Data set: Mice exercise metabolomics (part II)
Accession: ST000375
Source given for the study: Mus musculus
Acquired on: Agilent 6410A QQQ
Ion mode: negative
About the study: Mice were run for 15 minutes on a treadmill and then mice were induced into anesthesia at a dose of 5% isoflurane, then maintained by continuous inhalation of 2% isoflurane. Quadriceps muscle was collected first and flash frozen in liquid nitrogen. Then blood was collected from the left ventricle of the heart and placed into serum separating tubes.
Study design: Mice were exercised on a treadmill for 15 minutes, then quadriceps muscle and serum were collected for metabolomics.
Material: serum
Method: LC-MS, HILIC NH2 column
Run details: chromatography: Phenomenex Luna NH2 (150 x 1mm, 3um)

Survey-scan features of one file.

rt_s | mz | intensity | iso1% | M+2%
987 | 252.921 | 3.3e3 | - | -
987 | 272.888 | 2.9e3 | - | -
992 | 289.953 | 2.5e3 | - | -
993 | 336.902 | 2.9e3 | - | -
996 | 154.957 | 4.5e3 | - | -
997 | 175.048 | 8.3e3 | - | -
997 | 255.239 | 4.0e3 | 21 | -
997 | 258.926 | 3.5e3 | - | -
997 | 233.929 | 3.5e3 | - | -
1003 | 197.814 | 3.5e3 | - | -
1004 | 194.911 | 3.4e3 | - | -
1005 | 361.078 | 3.7e4 | - | -
1005 | 360.077 | 4.6e3 | - | -
1008 | 207.075 | 4.6e3 | - | -
1009 | 247.047 | 3.9e3 | - | -
1012 | 195.817 | 2.4e3 | - | -
1018 | 210.937 | 7.5e3 | - | -
1018 | 247.044 | 3.8e3 | - | -
1019 | 258.923 | 3.3e3 | - | -
1019 | 233.926 | 3.2e3 | - | -
1021 | 207.073 | 4.4e3 | - | -
1022 | 175.045 | 7.1e3 | - | -
1023 | 248.974 | 2.7e3 | - | -
1025 | 288.916 | 6.7e3 | - | -
1031 | 234.926 | 3.4e3 | 14 | -
1034 | 287.917 | 2.9e3 | - | -
1034 | 248.974 | 2.8e3 | - | -
1035 | 248.979 | 2.7e3 | - | -
1037 | 197.811 | 3.2e3 | - | -
1037 | 292.896 | 2.7e3 | - | -
1038 | 258.923 | 3.2e3 | - | -
1040 | 195.812 | 2.4e3 | - | -
1042 | 195.815 | 2.6e3 | - | -
1050 | 195.815 | 2.5e3 | - | -
1052 | 288.915 | 6.7e3 | - | -
1054 | 134.898 | 4.7e3 | 18 | 36
1055 | 175.047 | 8.0e3 | - | -
1055 | 272.886 | 4.5e3 | 27 | 29
1056 | 194.909 | 6.8e3 | - | -
1058 | 336.903 | 3.6e3 | - | -
